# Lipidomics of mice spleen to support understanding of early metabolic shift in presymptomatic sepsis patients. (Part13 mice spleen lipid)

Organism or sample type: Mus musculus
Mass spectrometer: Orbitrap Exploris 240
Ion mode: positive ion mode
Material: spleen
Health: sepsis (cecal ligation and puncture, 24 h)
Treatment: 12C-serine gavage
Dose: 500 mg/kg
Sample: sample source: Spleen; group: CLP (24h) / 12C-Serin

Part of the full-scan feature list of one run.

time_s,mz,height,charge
803,1028.181,3.0e5,-
803,814.943,2.6e5,-
803,710.519,2.6e5,-
803,610.625,4.3e5,-
803,568.566,4.0e5,-
803,853.634,3.7e5,-
803,717.537,3.0e5,-
803,843.797,2.9e5,-
803,725.831,2.8e5,-
803,843.964,2.8e5,-
803,746.892,2.8e5,-
803,864.637,2.6e5,-
803,883.274,2.2e5,-
804,1072.234,1.7e6,1
804,1138.251,1.5e6,1
804,758.223,1.3e6,1
804,1162.284,5.3e5,1
804,1242.169,3.3e5,-
804,997.542,2.7e5,-
804,1270.938,2.6e5,-
804,1256.183,2.5e5,1
805,1190.316,1.8e6,1
805,1086.250,1.3e6,1
805,799.668,1.2e6,1
805,802.572,1.1e6,1
805,662.572,1.0e6,1
805,667.527,9.4e5,1
805,1194.314,8.4e5,1
805,1051.154,8.0e5,1
805,1049.155,6.8e5,1
805,683.501,5.0e5,1
805,1065.133,4.9e5,1
805,1020.357,4.0e5,-
805,1027.179,3.4e5,-
805,1285.953,3.4e5,-
805,824.554,3.3e5,-
805,1020.759,3.0e5,-
805,770.607,2.9e5,-
805,1271.186,2.7e5,-
805,1043.976,2.6e5,-
